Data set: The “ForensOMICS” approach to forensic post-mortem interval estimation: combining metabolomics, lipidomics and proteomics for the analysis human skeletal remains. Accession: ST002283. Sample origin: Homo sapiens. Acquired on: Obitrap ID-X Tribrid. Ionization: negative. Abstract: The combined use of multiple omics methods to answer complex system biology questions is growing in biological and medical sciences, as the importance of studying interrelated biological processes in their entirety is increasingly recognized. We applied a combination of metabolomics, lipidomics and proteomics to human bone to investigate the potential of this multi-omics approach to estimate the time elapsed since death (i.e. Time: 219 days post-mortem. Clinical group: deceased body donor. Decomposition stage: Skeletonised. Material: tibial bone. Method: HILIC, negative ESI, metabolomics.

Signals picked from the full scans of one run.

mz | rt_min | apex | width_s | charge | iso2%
754.495 | 2.18 | 4.6e4 | 6 | - | -
450.261 | 2.18 | 4.2e4 | 7 | - | -
774.093 | 2.18 | 4.0e4 | 9 | 1 | -
505.315 | 2.18 | 3.8e4 | 11 | 1 | -
573.088 | 2.18 | 3.4e4 | 8 | 1 | -
375.040 | 2.18 | 3.4e4 | 7 | - | -
537.112 | 2.18 | 3.2e4 | 4 | - | -
672.410 | 2.18 | 3.2e4 | 5 | - | -
470.292 | 2.18 | 3.0e4 | 7 | - | -
385.306 | 2.18 | 2.9e4 | 4 | - | -
479.015 | 2.18 | 2.9e4 | 4 | - | -
703.443 | 2.18 | 2.8e4 | 6 | - | -
383.315 | 2.18 | 2.8e4 | 8 | - | -
655.415 | 2.19 | 9.3e4 | 6 | 1 | -
420.049 | 2.19 | 8.0e4 | 9 | - | -
773.092 | 2.19 | 5.0e4 | 10 | - | -
584.117 | 2.19 | 5.0e4 | 4 | - | -
482.354 | 2.19 | 4.4e4 | 6 | - | -
459.292 | 2.19 | 3.7e4 | 6 | - | -
685.363 | 2.20 | 3.1e4 | 9 | - | -
465.320 | 2.21 | 1.0e5 | 8 | 1 | -
756.510 | 2.21 | 1.0e5 | 6 | 1 | -
778.530 | 2.21 | 3.6e4 | 6 | - | -
395.242 | 2.21 | 3.5e4 | 7 | - | -
447.310 | 2.21 | 3.1e4 | 7 | - | -
734.409 | 2.21 | 2.8e4 | 4 | - | -
707.389 | 2.21 | 2.7e4 | 4 | - | -
751.519 | 2.22 | 1.2e5 | 8 | 1 | -
473.328 | 2.22 | 7.2e4 | 6 | 1 | -
375.165 | 2.22 | 6.1e4 | 5 | - | -
421.046 | 2.22 | 4.9e4 | 8 | 1 | -
564.328 | 2.22 | 4.1e4 | 7 | 1 | -
771.530 | 2.22 | 3.7e4 | 5 | - | -
487.304 | 2.22 | 3.1e4 | 18 | - | -
471.156 | 2.22 | 3.0e4 | 4 | - | -
866.498 | 2.22 | 2.8e4 | 5 | - | -
394.294 | 2.23 | 6.8e4 | 5 | 1 | -
867.511 | 2.24 | 9.5e4 | 6 | 1 | -
367.082 | 2.24 | 5.5e4 | 7 | - | -
741.492 | 2.24 | 5.4e4 | 10 | - | -
821.522 | 2.24 | 4.8e4 | 5 | 1 | -
730.998 | 2.24 | 4.7e4 | 6 | - | -
930.492 | 2.24 | 3.7e4 | 7 | 1 | 52
511.083 | 2.24 | 3.7e4 | 6 | - | -
831.396 | 2.24 | 3.2e4 | 6 | - | -
513.080 | 2.24 | 3.2e4 | 5 | - | -
779.457 | 2.24 | 2.8e4 | 5 | - | -
743.506 | 2.25 | 1.5e5 | 5 | 1 | 42
962.502 | 2.25 | 7.9e4 | 6 | - | -
521.419 | 2.25 | 7.5e4 | 8 | - | -
770.525 | 2.25 | 6.2e4 | 6 | - | -
361.825 | 2.25 | 3.3e4 | 5 | - | -
363.823 | 2.26 | 6.7e4 | 7 | - | -
897.525 | 2.26 | 4.8e4 | 5 | - | -
365.819 | 2.26 | 4.8e4 | 5 | - | -
627.144 | 2.26 | 4.6e4 | 5 | - | -
438.261 | 2.26 | 4.0e4 | 8 | - | -
456.342 | 2.26 | 3.7e4 | 8 | - | -
530.253 | 2.26 | 3.7e4 | 3 | - | -
535.383 | 2.26 | 2.9e4 | 36 | - | -
610.416 | 2.27 | 6.2e4 | 6 | 1 | -
479.336 | 2.27 | 3.6e4 | 18 | - | -
644.133 | 2.27 | 2.8e4 | 4 | - | -
475.341 | 2.28 | 1.3e5 | 8 | 1 | -
521.081 | 2.28 | 4.2e4 | 7 | 1 | -
963.505 | 2.28 | 4.1e4 | 7 | - | -
513.099 | 2.28 | 3.7e4 | 6 | - | -
727.440 | 2.29 | 3.9e4 | 5 | - | -
448.848 | 2.29 | 3.2e4 | 10 | - | -
515.096 | 2.29 | 3.1e4 | 5 | - | -
625.150 | 2.29 | 2.9e4 | 32 | - | -
522.422 | 2.29 | 2.8e4 | 8 | - | -
460.305 | 2.30 | 1.4e5 | 6 | 1 | -
428.315 | 2.30 | 5.3e4 | 5 | 1 | -
773.445 | 2.30 | 4.5e4 | 5 | 1 | -
582.878 | 2.30 | 4.3e4 | 45 | - | -
519.404 | 2.30 | 3.4e4 | 25 | - | -
510.343 | 2.30 | 3.4e4 | 6 | - | -
662.838 | 2.30 | 3.3e4 | 19 | - | -
485.328 | 2.30 | 3.3e4 | 5 | - | -
623.432 | 2.31 | 1.1e5 | 15 | 1 | -
687.128 | 2.31 | 5.1e4 | 5 | 1 | -
399.321 | 2.31 | 3.6e4 | 6 | - | -
517.352 | 2.32 | 3.4e4 | 11 | - | -
631.531 | 2.32 | 3.2e4 | 7 | - | -
354.029 | 2.32 | 2.9e4 | 12 | - | -
516.280 | 2.33 | 3.5e4 | 6 | - | -
706.453 | 2.33 | 2.9e4 | 7 | - | -
397.330 | 2.34 | 1.3e5 | 6 | 1 | -
655.441 | 2.34 | 5.6e4 | 4 | - | -
498.091 | 2.34 | 3.7e4 | 5 | - | -
497.090 | 2.35 | 6.8e4 | 5 | - | -
499.088 | 2.35 | 4.6e4 | 5 | - | -
559.046 | 2.36 | 3.6e4 | 3 | - | -
613.333 | 2.36 | 3.5e4 | 5 | - | -
1031.057 | 2.37 | 1.3e5 | 7 | 2 | -
724.464 | 2.37 | 1.3e5 | 6 | 1 | 17
591.460 | 2.37 | 8.6e4 | 27 | - | -
525.323 | 2.37 | 5.2e4 | 5 | - | -
479.138 | 2.37 | 3.9e4 | 5 | - | -
